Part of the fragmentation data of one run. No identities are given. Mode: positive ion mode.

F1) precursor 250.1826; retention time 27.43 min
160.071=1.00  160.925=0.62  125.015=0.60
156.971=0.60  183.921=0.60  191.956=0.60
128.048=0.59  118.921=0.58  108.940=0.56
152.085=0.55  121.025=0.54  152.058=0.53
234.952=0.51  139.012=0.49  166.089=0.49
130.937=0.48  145.031=0.48  161.072=0.48
178.914=0.48  135.051=0.47  163.903=0.47
162.942=0.46  198.920=0.45  216.956=0.45
246.173=0.45  145.105=0.44  138.966=0.43
170.097=0.43  205.119=0.43  165.930=0.42
229.106=0.42  234.932=0.42  244.992=0.41
161.019=0.40  186.939=0.40  213.020=0.39

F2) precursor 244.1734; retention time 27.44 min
159.069=1.00  244.171=0.49  172.077=0.22
160.073=0.11  173.083=0.07  130.068=0.06
155.908=0.06  161.080=0.06  144.081=0.04
145.995=0.04  78.025=0.04  144.037=0.04
170.105=0.04  135.092=0.04  241.006=0.04
161.964=0.04  241.182=0.04  101.958=0.04
139.008=0.04  219.111=0.04  143.029=0.03
174.089=0.03  197.053=0.03  65.073=0.03
128.120=0.03  158.829=0.03  159.014=0.03
203.151=0.03  58.025=0.03  88.883=0.03
138.961=0.03  151.106=0.03  146.061=0.03
147.069=0.03  164.938=0.03  129.057=0.03

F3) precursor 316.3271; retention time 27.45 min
316.325=1.00  272.303=0.45  313.212=0.43
298.319=0.39  146.926=0.35  163.038=0.34
297.193=0.32  207.029=0.30  264.145=0.29
298.067=0.29  183.069=0.28  261.135=0.27
158.924=0.26  209.123=0.26  234.126=0.25
296.288=0.25  151.148=0.24  154.961=0.24
263.138=0.24  290.882=0.24  166.064=0.24
141.060=0.23  179.903=0.23  276.925=0.23
288.952=0.23  279.326=0.22  295.194=0.22
299.305=0.22  173.096=0.22  202.072=0.22
206.049=0.22  225.052=0.22  252.007=0.22
149.063=0.21  139.045=0.21  202.115=0.21

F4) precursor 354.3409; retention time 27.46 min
354.338=1.00  336.323=0.68  351.181=0.48
293.172=0.29  214.920=0.28  290.905=0.28
247.104=0.26  227.946=0.26  254.161=0.25
282.291=0.25  270.291=0.25  238.166=0.24
251.853=0.24  290.241=0.24  124.994=0.24
185.144=0.24  207.144=0.24  350.235=0.24
152.139=0.23  237.087=0.23  256.822=0.23
139.092=0.23  190.938=0.23  310.326=0.23
139.076=0.22  221.120=0.22  238.141=0.22
292.302=0.22  206.889=0.22  134.006=0.21
137.134=0.21  198.126=0.21  203.142=0.21
279.130=0.21  184.968=0.21  274.930=0.21

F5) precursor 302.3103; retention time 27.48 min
254.284=1.00  212.236=0.91  255.292=0.70
290.292=0.54  163.900=0.53  125.090=0.52
194.913=0.51  186.103=0.50  205.094=0.46
203.074=0.43  188.989=0.42  266.286=0.42
151.074=0.41  192.083=0.41  250.944=0.41
181.097=0.41  248.936=0.41  236.964=0.40
156.174=0.39  179.016=0.39  159.860=0.38
172.947=0.38  123.114=0.37  243.960=0.37
198.067=0.36  212.923=0.36  284.303=0.36
217.061=0.35  120.093=0.34  167.021=0.34
173.046=0.34  174.903=0.34  201.934=0.34
127.033=0.34  230.932=0.34  245.893=0.34

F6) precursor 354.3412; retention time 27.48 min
354.337=1.00  336.326=0.44  212.924=0.19
123.042=0.18  205.005=0.13  251.099=0.13
238.092=0.12  308.329=0.12  226.234=0.12
254.874=0.11  227.930=0.11  343.193=0.11
123.059=0.10  235.131=0.10  100.079=0.10
140.918=0.10  163.015=0.10  218.887=0.10
279.299=0.10  311.985=0.10  128.012=0.10
292.297=0.10  310.214=0.10  337.331=0.10
281.877=0.10  231.187=0.10  140.963=0.09
287.901=0.09  123.013=0.09  174.173=0.09
253.142=0.09  294.897=0.09  343.230=0.09
118.086=0.09  206.997=0.09  278.141=0.09

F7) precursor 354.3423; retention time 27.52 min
336.327=1.00  156.902=0.59  282.943=0.59
292.297=0.59  245.160=0.57  295.201=0.57
119.086=0.55  184.079=0.55  213.897=0.55
225.064=0.55  337.316=0.53  252.102=0.52
337.358=0.52  133.004=0.51  295.149=0.51
133.902=0.50  336.372=0.50  199.034=0.49
237.151=0.49  306.861=0.48  151.075=0.47
281.904=0.47  312.969=0.47  336.364=0.47
128.144=0.46  156.992=0.46  182.155=0.46
194.902=0.45  292.086=0.45  293.131=0.45
209.114=0.44  225.995=0.44  234.899=0.44
291.227=0.44  180.183=0.43  205.065=0.41

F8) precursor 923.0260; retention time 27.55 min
677.972=1.00  565.948=0.41  789.987=0.38
453.961=0.35  175.110=0.34  819.326=0.34
442.020=0.33  709.236=0.33  185.956=0.31
339.292=0.30  836.812=0.30  852.426=0.30
726.046=0.28  807.298=0.28  474.532=0.27
226.956=0.26  863.106=0.26  396.803=0.25
564.000=0.25  262.318=0.25  441.987=0.25
453.950=0.25  521.847=0.25  587.256=0.25
610.775=0.25  702.674=0.25  149.952=0.24
165.851=0.24  229.919=0.24  483.029=0.24
498.303=0.24  851.793=0.24  360.943=0.24
826.044=0.24  855.790=0.24  454.929=0.23

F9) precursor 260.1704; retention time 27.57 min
159.067=1.00  198.912=0.55  172.077=0.52
158.069=0.51  186.093=0.42  240.269=0.41
236.943=0.39  133.059=0.34  235.945=0.32
242.148=0.32  158.928=0.32  184.803=0.32
120.064=0.31  174.060=0.31  184.077=0.30
241.278=0.30  182.956=0.29  169.932=0.29
130.074=0.28  160.074=0.27  201.030=0.27
144.944=0.27  144.042=0.26  159.799=0.26
200.104=0.26  198.928=0.26  172.949=0.25
159.096=0.24  175.058=0.24  116.947=0.23
234.953=0.23  145.052=0.23  192.143=0.23
194.898=0.22  213.812=0.22  234.975=0.22

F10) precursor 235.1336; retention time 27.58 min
216.942=1.00  233.168=0.82  193.953=0.75
135.051=0.73  137.059=0.71  213.162=0.70
218.940=0.70  129.114=0.66  137.138=0.64
149.137=0.64  191.028=0.64  219.137=0.64
152.967=0.62  139.015=0.61  183.912=0.61
197.027=0.61  148.953=0.60  193.106=0.60
177.013=0.58  149.062=0.57  196.988=0.56
179.106=0.55  180.076=0.55  131.000=0.53
170.923=0.53  163.074=0.52  185.929=0.52
193.908=0.52  233.114=0.52  67.969=0.51
164.976=0.51  194.954=0.51  140.913=0.49
157.024=0.49  166.068=0.49  122.053=0.48

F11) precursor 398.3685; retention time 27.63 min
336.325=1.00  398.365=0.71  337.331=0.32
379.314=0.28  336.369=0.24  148.182=0.17
281.237=0.17  209.129=0.16  135.115=0.15
206.909=0.15  218.099=0.15  380.346=0.15
373.221=0.14  167.033=0.14  238.239=0.14
308.885=0.14  262.158=0.14  297.306=0.14
150.107=0.14  171.064=0.14  211.129=0.14
257.099=0.14  130.122=0.13  306.318=0.13
163.153=0.13  214.916=0.13  240.878=0.13
256.256=0.13  130.067=0.13  243.181=0.13
264.879=0.13  220.121=0.13  329.190=0.13
343.182=0.13  357.153=0.13  311.353=0.12

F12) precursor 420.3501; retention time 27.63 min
420.354=1.00  220.932=0.17  125.106=0.16
313.196=0.14  268.884=0.13  357.202=0.13
302.877=0.13  332.898=0.13  292.175=0.12
116.070=0.12  276.942=0.12  234.068=0.12
184.163=0.11  264.277=0.11  281.843=0.11
286.937=0.11  113.084=0.11  128.958=0.11
159.128=0.11  233.120=0.11  244.156=0.11
417.241=0.11  418.347=0.11  149.981=0.11
252.904=0.10  262.190=0.10  267.094=0.10
280.900=0.10  203.894=0.10  251.165=0.10
281.090=0.10  306.861=0.10  190.093=0.10
131.003=0.10  184.080=0.10  266.013=0.10

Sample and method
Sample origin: Homo sapiens
Mass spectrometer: maXis
Preparation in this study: Sputum collected in liquid nitrogen dewar; extracted with ethyl acetate and methanol; 1 hour HPLC run on maXis QTOF.
Study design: Sputum samples from cystic fibrosis patients were collected at a clinic and extracted with organic solvents. The study profiles metabolites in sputum by HPLC-MS, with extracted versus stored sample sets apparently compared.
Material: sputum
Clinical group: cystic fibrosis
Method: maXis, HPLC 1 hour
Title: HPLC CF Sputa Ex v St May 2014 maxis
